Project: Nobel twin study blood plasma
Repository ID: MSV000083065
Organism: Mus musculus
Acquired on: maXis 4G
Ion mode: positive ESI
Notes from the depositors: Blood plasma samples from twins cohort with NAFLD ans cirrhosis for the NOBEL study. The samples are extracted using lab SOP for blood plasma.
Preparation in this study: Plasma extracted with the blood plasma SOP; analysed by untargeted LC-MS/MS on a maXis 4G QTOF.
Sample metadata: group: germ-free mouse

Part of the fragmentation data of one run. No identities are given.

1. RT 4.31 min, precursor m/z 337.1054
peak_mz | Abund
87.043 | 124
114.917 | 216
115.074 | 124
125.024 | 128
133.028 | 236
140.007 | 144
170.064 | 132
179.001 | 128
184.949 | 128
185.095 | 144
196.978 | 144
199.091 | 152
211.941 | 128
214.985 | 168
222.890 | 128
236.067 | 144
244.996 | 128
259.021 | 132
277.221 | 192
286.954 | 128
294.945 | 172
298.053 | 148
329.067 | 196
332.217 | 132
333.165 | 160
335.001 | 140
335.153 | 448
337.107 | 1000

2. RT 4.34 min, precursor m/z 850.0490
peak_mz | Abund
212.926 | 61
225.936 | 58
227.925 | 87
243.838 | 65
247.002 | 65
297.939 | 65
319.939 | 102
358.949 | 86
371.294 | 66
426.397 | 71
455.132 | 81
515.729 | 79
543.970 | 95
563.973 | 68
564.981 | 74
576.411 | 61
580.882 | 78
582.875 | 63
635.739 | 60
636.974 | 81
644.024 | 58
651.452 | 73
659.947 | 68
675.988 | 168
807.869 | 65
808.005 | 1000
809.010 | 347
848.452 | 66

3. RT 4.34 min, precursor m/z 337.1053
peak_mz | Abund
99.039 | 110
133.088 | 110
139.049 | 101
149.016 | 189
155.004 | 125
163.027 | 91
182.071 | 134
185.083 | 131
189.049 | 88
194.011 | 168
195.099 | 107
202.857 | 98
204.974 | 125
208.101 | 149
216.084 | 101
227.075 | 113
247.067 | 107
249.030 | 119
277.105 | 143
280.969 | 98
281.122 | 98
291.135 | 122
292.855 | 88
294.127 | 98
306.187 | 143
317.139 | 146
335.156 | 805
337.108 | 1000

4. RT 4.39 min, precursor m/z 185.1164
peak_mz | Abund
75.025 | 149
85.064 | 158
97.971 | 240
98.969 | 145
105.941 | 172
114.956 | 136
117.933 | 158
120.029 | 136
121.036 | 167
127.097 | 579
135.945 | 190
139.912 | 149
143.920 | 267
144.002 | 222
145.107 | 149
145.930 | 145
146.974 | 163
147.051 | 131
148.195 | 122
159.970 | 276
163.116 | 1000
163.945 | 281
166.981 | 208
169.053 | 140
174.918 | 190
181.126 | 154
181.944 | 136
185.117 | 249

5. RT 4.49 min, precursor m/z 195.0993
peak_mz | Abund
84.966 | 177
93.071 | 167
95.085 | 187
98.988 | 276
105.965 | 167
108.963 | 177
109.067 | 271
109.958 | 599
111.015 | 177
111.932 | 172
117.092 | 161
117.995 | 62
123.041 | 141
135.045 | 1000
137.096 | 198
138.068 | 167
141.974 | 281
145.999 | 297
151.111 | 141
152.949 | 318
153.949 | 729
154.968 | 167
171.956 | 266
172.964 | 151
180.918 | 115
185.026 | 156
188.925 | 167
191.002 | 177

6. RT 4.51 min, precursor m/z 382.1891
peak_mz | Abund
76.013 | 18
87.045 | 23
89.063 | 29
99.046 | 32
115.958 | 24
129.057 | 28
133.087 | 105
134.094 | 28
177.121 | 28
192.927 | 16
199.111 | 16
208.097 | 16
210.117 | 18
221.142 | 21
230.118 | 19
247.945 | 18
259.116 | 23
306.159 | 35
310.991 | 18
315.119 | 18
335.660 | 17
337.015 | 18
349.180 | 22
357.671 | 19
375.206 | 23
379.678 | 22
380.177 | 17
382.191 | 1000

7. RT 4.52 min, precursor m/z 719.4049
peak_mz | Abund
87.049 | 186
89.062 | 504
111.042 | 234
133.086 | 889
173.084 | 332
177.111 | 248
202.009 | 208
207.015 | 186
224.016 | 177
261.135 | 288
287.151 | 190
305.156 | 190
321.786 | 203
327.357 | 217
351.893 | 243
353.210 | 310
357.930 | 168
375.221 | 239
417.862 | 199
420.229 | 203
435.869 | 195
447.034 | 168
513.969 | 186
540.345 | 168
565.301 | 203
567.372 | 212
675.374 | 319
719.402 | 1000

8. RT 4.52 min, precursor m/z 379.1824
peak_mz | Abund
87.047 | 93
89.060 | 106
99.044 | 52
111.046 | 88
113.099 | 41
133.086 | 125
142.040 | 41
175.066 | 43
189.043 | 46
195.127 | 59
218.102 | 59
230.113 | 39
233.070 | 49
238.103 | 38
241.954 | 50
250.156 | 52
253.126 | 43
264.160 | 42
299.101 | 40
323.035 | 39
347.170 | 73
348.171 | 44
349.183 | 127
357.170 | 160
360.206 | 78
371.201 | 143
371.701 | 66
379.180 | 1000

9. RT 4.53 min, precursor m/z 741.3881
peak_mz | Abund
87.047 | 6
89.061 | 6
115.040 | 5
173.086 | 6
175.099 | 7
262.910 | 6
459.128 | 6
461.917 | 6
466.858 | 6
484.905 | 7
487.379 | 7
515.894 | 8
520.250 | 7
521.457 | 8
527.141 | 8
541.108 | 6
545.230 | 6
580.916 | 6
581.658 | 6
584.442 | 6
600.921 | 6
633.949 | 6
692.859 | 6
721.410 | 10
722.414 | 11
737.454 | 13
739.434 | 11
741.388 | 1000

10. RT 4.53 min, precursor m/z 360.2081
peak_mz | Abund
78.041 | 72
87.046 | 294
89.061 | 1000
99.046 | 233
101.058 | 114
122.066 | 368
125.051 | 72
133.088 | 363
134.088 | 79
153.086 | 84
155.070 | 105
163.095 | 86
166.094 | 145
177.115 | 259
188.103 | 144
197.110 | 207
210.117 | 137
211.122 | 81
215.094 | 70
219.125 | 152
230.117 | 77
239.046 | 112
241.146 | 151
250.077 | 82
263.151 | 96
295.921 | 75
303.107 | 70
321.896 | 88

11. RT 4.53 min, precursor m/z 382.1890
peak_mz | Abund
83.048 | 21
99.045 | 29
100.991 | 19
131.009 | 21
133.088 | 33
137.062 | 20
163.031 | 21
189.046 | 22
204.855 | 26
207.063 | 21
209.103 | 21
211.097 | 21
217.035 | 21
251.122 | 20
252.122 | 25
281.043 | 26
305.099 | 30
307.188 | 22
318.172 | 26
328.998 | 22
346.917 | 22
348.173 | 23
356.967 | 20
371.692 | 24
375.198 | 26
379.689 | 62
380.178 | 33
382.192 | 1000

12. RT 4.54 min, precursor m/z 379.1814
peak_mz | Abund
83.053 | 48
87.047 | 46
89.061 | 203
99.046 | 48
133.088 | 120
145.021 | 54
151.091 | 52
166.058 | 46
178.934 | 56
186.086 | 55
190.136 | 46
201.046 | 57
204.089 | 80
208.076 | 76
220.128 | 60
230.120 | 103
231.969 | 81
234.958 | 47
254.003 | 58
259.966 | 50
260.113 | 52
261.135 | 58
295.690 | 46
298.807 | 55
357.164 | 82
369.022 | 46
375.820 | 49
379.181 | 1000

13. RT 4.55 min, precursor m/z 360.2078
peak_mz | Abund
87.046 | 202
89.060 | 1000
129.057 | 207
133.088 | 731
144.078 | 500
145.019 | 337
155.070 | 442
174.092 | 207
177.107 | 442
184.935 | 211
188.103 | 341
193.921 | 197
195.043 | 197
212.983 | 245
218.098 | 231
233.068 | 495
243.120 | 351
268.057 | 211
276.015 | 221
276.934 | 192
277.132 | 264
278.911 | 197
305.974 | 250
306.161 | 231
337.172 | 211
341.190 | 197
347.143 | 255
351.698 | 274

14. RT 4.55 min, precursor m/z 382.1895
peak_mz | Abund
155.976 | 77
164.075 | 73
175.023 | 83
176.977 | 71
179.039 | 73
183.104 | 69
189.046 | 75
199.059 | 67
205.013 | 63
212.047 | 83
250.874 | 115
259.127 | 59
261.133 | 67
262.011 | 67
263.081 | 77
263.922 | 63
278.911 | 73
282.036 | 69
302.968 | 65
311.040 | 91
322.048 | 69
322.134 | 67
326.963 | 65
347.668 | 105
367.058 | 69
371.195 | 139
379.169 | 79
382.192 | 1000

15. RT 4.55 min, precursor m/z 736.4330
peak_mz | Abund
89.062 | 206
125.061 | 485
129.059 | 206
133.085 | 218
177.979 | 218
221.141 | 364
312.913 | 200
331.184 | 249
383.728 | 200
404.870 | 291
407.897 | 236
426.012 | 297
444.855 | 236
486.962 | 260
487.136 | 218
498.784 | 249
499.043 | 255
517.899 | 255
540.423 | 224
568.730 | 200
579.082 | 249
583.290 | 285
636.446 | 230
644.040 | 260
679.416 | 309
719.417 | 636
720.395 | 436
736.440 | 1000

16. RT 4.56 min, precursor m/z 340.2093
peak_mz | Abund
80.055 | 171
87.047 | 106
89.061 | 1000
90.066 | 132
102.070 | 253
124.083 | 307
125.083 | 47
133.087 | 538
135.095 | 48
146.105 | 76
155.100 | 444
164.107 | 76
177.115 | 244
185.085 | 67
192.891 | 47
195.018 | 47
221.140 | 177
243.156 | 76
249.941 | 51
260.167 | 60
262.950 | 52
267.231 | 63
297.004 | 59
309.198 | 63
316.080 | 49
324.130 | 51
338.114 | 101
338.166 | 63

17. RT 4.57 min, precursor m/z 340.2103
peak_mz | Abund
80.056 | 163
89.061 | 1000
102.070 | 232
111.070 | 52
124.084 | 374
131.059 | 60
133.087 | 521
142.089 | 66
146.097 | 152
155.103 | 297
158.046 | 52
160.999 | 62
176.010 | 56
177.016 | 52
177.114 | 402
178.120 | 75
181.080 | 56
198.979 | 55
234.864 | 72
243.146 | 56
246.864 | 59
252.977 | 56
279.124 | 56
283.179 | 70
295.086 | 52
321.096 | 77
335.056 | 82
336.044 | 63

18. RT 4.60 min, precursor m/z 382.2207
peak_mz | Abund
87.046 | 202
89.061 | 1000
90.067 | 83
99.046 | 104
100.051 | 81
111.045 | 166
122.067 | 104
129.059 | 125
131.070 | 70
133.087 | 654
144.079 | 114
151.101 | 68
155.072 | 107
155.101 | 78
156.074 | 89
166.090 | 133
175.100 | 157
177.111 | 180
197.112 | 122
199.099 | 83
219.126 | 113
221.145 | 62
241.138 | 159
261.136 | 70
283.179 | 74
305.154 | 78
309.191 | 60
371.213 | 60

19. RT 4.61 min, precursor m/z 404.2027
peak_mz | Abund
87.045 | 31
89.060 | 90
99.048 | 17
113.060 | 14
133.092 | 43
144.080 | 35
153.082 | 14
157.017 | 18
177.112 | 21
186.092 | 16
208.110 | 13
210.897 | 14
230.085 | 14
230.114 | 50
263.042 | 14
263.119 | 14
274.139 | 40
286.949 | 16
345.047 | 14
352.144 | 17
375.203 | 26
391.203 | 19
393.209 | 54
393.716 | 30
401.197 | 15
401.691 | 69
402.200 | 33
404.203 | 1000

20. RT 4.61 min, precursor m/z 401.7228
peak_mz | Abund
89.062 | 1000
99.043 | 128
111.046 | 229
127.081 | 136
145.014 | 128
166.089 | 159
173.085 | 194
175.108 | 174
183.077 | 264
189.046 | 220
207.057 | 188
208.098 | 249
230.116 | 342
243.134 | 139
245.029 | 133
248.108 | 133
252.129 | 397
263.153 | 183
274.144 | 351
287.146 | 142
296.152 | 148
327.202 | 130
357.171 | 133
378.763 | 180
379.179 | 324
382.735 | 270
393.211 | 151
393.718 | 185

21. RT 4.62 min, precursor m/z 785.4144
peak_mz | Abund
90.065 | 15
217.108 | 13
238.967 | 13
244.996 | 17
275.999 | 14
282.874 | 13
288.036 | 13
298.775 | 17
331.865 | 10
388.004 | 11
424.252 | 18
437.873 | 16
518.864 | 15
522.052 | 11
558.790 | 13
565.728 | 13
573.412 | 13
581.147 | 12
593.790 | 12
630.842 | 16
644.012 | 13
705.125 | 13
747.562 | 12
764.457 | 28
765.422 | 13
781.456 | 45
782.448 | 20
785.417 | 1000

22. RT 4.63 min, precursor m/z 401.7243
peak_mz | Abund
89.061 | 1000
128.987 | 188
133.086 | 333
134.089 | 179
137.094 | 193
147.967 | 179
151.984 | 246
155.070 | 314
177.118 | 304
189.041 | 295
190.051 | 256
208.103 | 271
208.861 | 179
230.945 | 193
231.101 | 193
233.070 | 232
273.891 | 188
274.144 | 459
277.984 | 193
285.134 | 188
295.036 | 198
296.020 | 280
305.156 | 280
321.393 | 208
349.197 | 193
363.986 | 309
373.679 | 280
391.191 | 203

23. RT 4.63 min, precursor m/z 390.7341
peak_mz | Abund
89.062 | 1000
101.061 | 115
114.094 | 122
115.957 | 122
131.073 | 130
133.087 | 530
145.971 | 133
151.018 | 159
155.068 | 152
177.121 | 115
196.104 | 222
198.064 | 211
209.078 | 133
219.137 | 178
219.974 | 126
231.121 | 163
261.146 | 122
276.973 | 144
278.134 | 189
281.998 | 137
301.957 | 152
343.021 | 178
352.055 | 152
354.147 | 137
360.215 | 193
379.089 | 141
381.112 | 126
388.901 | 119

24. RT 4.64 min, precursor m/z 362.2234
peak_mz | Abund
80.055 | 160
89.061 | 976
90.066 | 65
91.065 | 55
102.068 | 312
111.077 | 45
120.087 | 46
124.080 | 167
133.087 | 1000
146.096 | 238
151.100 | 67
155.099 | 551
168.110 | 80
177.115 | 748
178.122 | 85
195.133 | 43
199.127 | 246
221.138 | 177
223.881 | 41
239.129 | 44
244.999 | 48
250.991 | 40
253.061 | 40
300.186 | 55
316.883 | 51
325.102 | 47
362.228 | 71

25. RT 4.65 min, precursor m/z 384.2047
peak_mz | Abund
87.049 | 30
89.061 | 144
113.064 | 25
127.078 | 27
129.059 | 34
133.088 | 169
144.078 | 91
145.989 | 27
155.070 | 30
165.962 | 28
166.087 | 30
175.096 | 31
190.049 | 28
207.931 | 45
231.015 | 25
232.131 | 34
255.092 | 31
265.161 | 28
293.116 | 28
302.013 | 35
329.688 | 31
330.910 | 28
340.871 | 40
360.713 | 31
373.710 | 28
381.704 | 177
382.193 | 57
384.205 | 1000

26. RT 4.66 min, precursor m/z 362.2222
peak_mz | Abund
87.046 | 43
89.061 | 1000
102.070 | 58
124.081 | 237
129.055 | 48
131.001 | 52
133.086 | 186
140.986 | 48
146.096 | 52
155.098 | 233
164.106 | 66
168.992 | 46
177.112 | 240
178.088 | 67
178.116 | 48
184.989 | 63
201.110 | 54
204.864 | 54
208.050 | 59
211.068 | 46
255.102 | 52
267.048 | 46
276.874 | 52
293.064 | 45
294.967 | 59
318.969 | 54
335.031 | 49
353.209 | 50

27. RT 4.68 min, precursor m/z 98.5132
peak_mz | Abund
77.999 | 115
87.006 | 1000
88.007 | 115
95.006 | 43
96.010 | 248

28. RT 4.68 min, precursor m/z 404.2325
peak_mz | Abund
83.050 | 133
87.046 | 228
88.049 | 108
89.061 | 1000
90.064 | 137
99.047 | 87
107.073 | 123
111.043 | 92
125.058 | 210
133.086 | 950
137.058 | 115
144.079 | 85
155.073 | 223
175.100 | 111
177.116 | 245
184.101 | 136
188.105 | 95
197.111 | 87
201.114 | 88
219.127 | 342
232.927 | 77
236.031 | 88
238.142 | 130
239.152 | 88
241.138 | 112
263.154 | 203
307.171 | 95
349.193 | 87

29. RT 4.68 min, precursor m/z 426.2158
peak_mz | Abund
83.052 | 20
89.063 | 80
90.062 | 14
99.044 | 35
111.045 | 38
129.056 | 22
133.087 | 53
211.100 | 17
217.105 | 20
221.142 | 16
252.129 | 20
261.137 | 15
274.133 | 14
283.994 | 14
303.148 | 14
305.157 | 24
328.023 | 15
347.173 | 23
349.179 | 23
393.213 | 14
394.153 | 14
411.231 | 17
415.223 | 18
423.221 | 19
423.708 | 105
424.210 | 29
424.701 | 23
426.215 | 1000

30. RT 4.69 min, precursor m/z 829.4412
peak_mz | Abund
83.028 | 9
89.060 | 8
91.065 | 10
100.051 | 11
115.025 | 10
133.091 | 31
163.099 | 10
192.978 | 12
221.033 | 9
227.041 | 16
424.791 | 10
488.482 | 9
522.248 | 10
557.614 | 10
564.774 | 8
598.209 | 9
604.285 | 12
624.528 | 9
652.345 | 10
657.846 | 16
687.221 | 12
765.397 | 10
790.249 | 9
808.463 | 16
809.462 | 8
825.495 | 16
826.476 | 19
829.440 | 1000

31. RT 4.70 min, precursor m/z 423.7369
peak_mz | Abund
83.050 | 165
87.047 | 313
89.061 | 885
99.049 | 177
133.089 | 338
145.018 | 169
162.900 | 169
185.036 | 210
187.031 | 202
206.859 | 173
208.099 | 202
218.113 | 177
230.119 | 193
238.098 | 173
252.124 | 198
252.908 | 189
255.118 | 181
258.975 | 202
274.140 | 354
304.136 | 239
328.991 | 177
361.113 | 165
368.977 | 169
377.022 | 255
397.102 | 193
401.690 | 181
415.225 | 1000
415.729 | 428

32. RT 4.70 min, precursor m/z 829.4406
peak_mz | Abund
252.979 | 17
280.889 | 18
288.001 | 17
342.942 | 15
373.955 | 21
424.368 | 17
432.287 | 22
451.796 | 16
458.895 | 17
462.999 | 16
489.031 | 20
529.772 | 16
535.899 | 15
560.511 | 20
590.836 | 30
599.452 | 16
608.376 | 19
688.071 | 15
713.357 | 21
740.726 | 15
767.463 | 16
805.414 | 15
808.467 | 34
809.469 | 19
825.481 | 29
825.543 | 20
826.484 | 40
829.440 | 1000

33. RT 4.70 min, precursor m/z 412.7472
peak_mz | Abund
89.061 | 1000
111.050 | 145
122.068 | 108
133.087 | 226
137.065 | 151
144.082 | 111
173.082 | 211
175.094 | 120
178.117 | 108
198.923 | 166
208.109 | 151
209.025 | 111
219.139 | 108
230.110 | 117
241.139 | 190
243.125 | 120
265.077 | 181
267.081 | 120
302.957 | 160
320.142 | 130
373.421 | 148
391.170 | 114
391.210 | 142
392.184 | 169
393.207 | 151
393.229 | 123
404.427 | 202
405.260 | 117

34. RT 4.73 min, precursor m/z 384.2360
peak_mz | Abund
80.054 | 246
87.045 | 47
89.061 | 758
90.065 | 65
102.068 | 198
124.083 | 188
133.087 | 1000
155.102 | 248
164.105 | 75
175.102 | 44
177.115 | 373
180.053 | 41
180.908 | 54
199.128 | 90
221.144 | 112
270.860 | 48
289.091 | 49
296.895 | 50
313.208 | 67
317.780 | 47

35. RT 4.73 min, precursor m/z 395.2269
peak_mz | Abund
87.047 | 100
89.061 | 1000
90.065 | 124
125.086 | 89
132.998 | 79
133.044 | 83
133.089 | 378
144.082 | 230
155.100 | 128
166.091 | 254
177.113 | 376
181.075 | 79
188.101 | 185
191.053 | 126
199.120 | 110
202.953 | 85
210.115 | 177
215.058 | 81
221.032 | 102
232.131 | 112
285.026 | 96
285.076 | 81
323.088 | 98
340.320 | 102
357.025 | 98
377.153 | 93
393.242 | 104
393.298 | 575

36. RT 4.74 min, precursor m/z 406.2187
peak_mz | Abund
89.061 | 169
133.088 | 52
144.079 | 59
155.004 | 33
164.984 | 28
173.077 | 32
178.117 | 39
185.021 | 30
188.102 | 54
216.955 | 32
247.070 | 29
262.960 | 28
272.920 | 28
279.872 | 39
284.140 | 40
297.008 | 38
325.882 | 28
327.208 | 29
335.159 | 35
341.939 | 41
359.106 | 31
372.987 | 32
375.189 | 28
395.227 | 29
403.708 | 266
404.203 | 76
404.707 | 32
406.218 | 1000

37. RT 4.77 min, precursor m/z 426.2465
peak_mz | Abund
87.045 | 186
89.061 | 1000
90.064 | 57
99.045 | 86
100.053 | 64
111.046 | 231
126.070 | 57
133.087 | 827
134.089 | 83
144.077 | 70
155.070 | 66
156.074 | 49
166.092 | 53
173.080 | 109
175.099 | 108
177.113 | 108
188.106 | 88
219.123 | 106
221.141 | 115
239.149 | 55
241.135 | 183
261.138 | 66
263.151 | 131
285.161 | 56
305.168 | 49
307.172 | 63
327.198 | 63
423.705 | 52

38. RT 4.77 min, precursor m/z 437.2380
peak_mz | Abund
89.061 | 1000
99.046 | 131
107.043 | 109
111.047 | 109
133.088 | 740
186.091 | 118
188.111 | 106
196.102 | 122
208.099 | 140
219.126 | 170
224.939 | 102
230.117 | 213
241.137 | 115
263.154 | 195
269.080 | 127
274.140 | 163
279.114 | 111
285.167 | 145
349.185 | 260
357.103 | 124
391.190 | 154
392.200 | 156
393.215 | 190
404.237 | 106
426.774 | 106
434.754 | 106
435.248 | 174
437.237 | 441

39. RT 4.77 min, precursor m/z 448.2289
peak_mz | Abund
80.952 | 13
89.061 | 43
100.998 | 14
123.040 | 17
133.089 | 73
179.099 | 14
182.947 | 13
184.066 | 13
230.118 | 37
233.069 | 31
237.107 | 21
245.756 | 14
252.129 | 49
283.832 | 15
295.140 | 13
317.172 | 15
340.189 | 13
347.157 | 20
349.182 | 20
367.953 | 13
391.199 | 44
393.218 | 26
403.132 | 13
438.241 | 16
445.223 | 49
445.721 | 73
446.229 | 38
448.228 | 1000

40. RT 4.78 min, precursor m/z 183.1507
peak_mz | Abund
85.066 | 113
97.969 | 294
99.951 | 84
102.894 | 84
110.969 | 128
113.968 | 451
117.938 | 99
120.918 | 160
123.041 | 96
123.087 | 96
132.027 | 160
137.967 | 140
140.952 | 110
141.923 | 206
141.961 | 837
148.976 | 87
156.140 | 1000
158.973 | 209
159.970 | 677
160.073 | 174
163.114 | 90
167.059 | 163
171.031 | 105
171.059 | 93
172.057 | 145
177.962 | 93
180.014 | 131
183.150 | 890

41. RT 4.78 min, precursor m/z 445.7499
peak_mz | Abund
83.047 | 230
89.061 | 989
99.046 | 674
133.086 | 267
155.066 | 246
188.105 | 214
201.135 | 246
207.057 | 278
221.032 | 219
230.115 | 246
243.115 | 214
262.135 | 225
274.139 | 241
274.882 | 267
294.895 | 225
299.014 | 214
324.000 | 331
329.190 | 262
359.000 | 246
389.462 | 273
393.208 | 331
419.234 | 428
425.322 | 230
426.252 | 262
437.235 | 1000
437.739 | 717
443.135 | 363
444.152 | 337

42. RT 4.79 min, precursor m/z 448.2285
peak_mz | Abund
149.016 | 64
167.036 | 73
170.981 | 77
177.120 | 66
185.004 | 68
205.044 | 89
210.119 | 70
227.895 | 71
230.116 | 64
247.969 | 64
278.852 | 79
290.890 | 64
307.188 | 73
312.911 | 71
327.014 | 66
333.944 | 70
348.039 | 110
359.994 | 73
368.241 | 64
381.935 | 68
415.217 | 110
417.236 | 77
417.746 | 64
437.257 | 71
439.725 | 77
442.503 | 73
445.718 | 183
448.229 | 1000

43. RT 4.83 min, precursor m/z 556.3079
peak_mz | Abund
89.062 | 997
111.046 | 438
133.087 | 1000
137.062 | 184
155.096 | 191
177.116 | 201
188.010 | 201
199.097 | 241
199.979 | 167
217.105 | 301
239.157 | 247
245.137 | 197
261.130 | 411
280.962 | 211
287.148 | 284
327.204 | 167
331.175 | 318
349.183 | 495
350.900 | 221
393.211 | 455
415.253 | 177
437.237 | 702
458.455 | 167
525.288 | 174
526.505 | 187
532.995 | 167
553.272 | 177
556.308 | 609

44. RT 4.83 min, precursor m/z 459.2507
peak_mz | Abund
89.061 | 1000
99.047 | 109
111.045 | 203
131.065 | 107
133.088 | 637
166.089 | 174
175.098 | 180
177.113 | 391
178.115 | 111
195.119 | 121
199.100 | 215
208.102 | 238
218.126 | 111
219.127 | 125
230.114 | 117
239.150 | 135
241.141 | 111
261.133 | 107
274.142 | 330
307.180 | 115
315.695 | 139
331.173 | 111
333.949 | 107
371.229 | 162
393.211 | 164
437.238 | 184
448.262 | 174
459.247 | 385

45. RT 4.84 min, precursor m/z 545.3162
peak_mz | Abund
89.061 | 690
107.071 | 135
111.045 | 113
133.087 | 1000
139.009 | 97
151.099 | 96
155.081 | 79
177.114 | 387
195.122 | 134
199.099 | 193
221.152 | 79
239.154 | 163
240.152 | 93
243.119 | 169
250.146 | 96
263.147 | 97
287.151 | 103
371.231 | 133
463.259 | 76
498.488 | 236
500.490 | 101
507.499 | 340
507.998 | 164
516.491 | 86
526.506 | 647
542.283 | 113
542.782 | 111
543.281 | 89

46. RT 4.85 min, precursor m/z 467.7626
peak_mz | Abund
89.061 | 1000
133.089 | 448
134.095 | 215
144.080 | 224
151.095 | 201
155.075 | 224
176.890 | 169
216.079 | 169
233.079 | 215
247.094 | 164
252.127 | 201
257.136 | 164
265.016 | 196
265.164 | 224
268.124 | 164
274.097 | 187
274.138 | 164
283.175 | 233
304.103 | 206
318.169 | 164
340.178 | 201
344.991 | 187
393.216 | 164
398.147 | 164
437.239 | 438
456.754 | 169
459.252 | 479
465.700 | 178

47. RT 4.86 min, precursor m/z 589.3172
peak_mz | Abund
87.045 | 35
89.061 | 114
111.045 | 30
133.087 | 221
177.114 | 75
189.045 | 52
217.107 | 45
221.139 | 35
243.121 | 29
261.129 | 34
277.097 | 36
305.160 | 30
337.100 | 24
393.216 | 43
437.229 | 27
564.285 | 25
578.321 | 84
578.823 | 110
586.305 | 581
586.807 | 311
587.309 | 116
587.803 | 44
589.311 | 1000

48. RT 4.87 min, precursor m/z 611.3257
peak_mz | Abund
89.061 | 170
91.049 | 34
98.987 | 34
111.044 | 55
133.088 | 147
149.015 | 34
177.113 | 62
235.077 | 30
251.085 | 32
253.897 | 30
261.130 | 32
331.166 | 29
366.405 | 29
393.211 | 65
409.171 | 37
437.233 | 32
525.287 | 39
586.297 | 37
586.807 | 58
600.341 | 110
600.816 | 36
600.843 | 40
601.338 | 36
608.311 | 357
608.819 | 326
609.310 | 67
609.822 | 69
611.326 | 1000

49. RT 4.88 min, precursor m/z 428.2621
peak_mz | Abund
80.056 | 106
89.062 | 1000
91.064 | 89
102.068 | 185
124.080 | 168
133.087 | 542
145.019 | 134
146.063 | 81
146.092 | 81
155.099 | 113
175.095 | 132
177.112 | 227
177.140 | 93
186.026 | 130
187.022 | 85
199.124 | 146
209.052 | 113
221.140 | 81
238.909 | 74
244.981 | 87
274.930 | 83
290.991 | 98
311.945 | 81
324.885 | 76
330.055 | 79
335.966 | 100
371.851 | 79
400.982 | 83

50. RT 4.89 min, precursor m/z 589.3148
peak_mz | Abund
87.046 | 38
89.061 | 248
111.046 | 24
131.073 | 17
133.088 | 246
177.114 | 69
195.123 | 25
199.095 | 46
217.103 | 27
233.070 | 25
239.149 | 22
261.131 | 43
287.149 | 18
294.165 | 19
305.158 | 43
349.181 | 23
371.224 | 17
393.213 | 36
437.235 | 62
481.262 | 44
525.300 | 22
578.325 | 116
578.822 | 108
579.320 | 20
586.304 | 424
586.807 | 394
587.307 | 150
589.313 | 1000

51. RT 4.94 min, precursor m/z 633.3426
peak_mz | Abund
89.061 | 434
133.088 | 228
149.011 | 47
177.115 | 168
207.047 | 39
233.072 | 42
239.151 | 150
243.128 | 44
283.181 | 39
287.146 | 38
305.154 | 71
327.202 | 43
331.167 | 50
349.184 | 54
371.697 | 38
393.212 | 109
415.252 | 39
551.536 | 39
569.309 | 59
608.332 | 49
608.820 | 65
620.306 | 40
622.356 | 60
623.350 | 47
630.330 | 505
630.832 | 311
631.331 | 134
633.337 | 1000
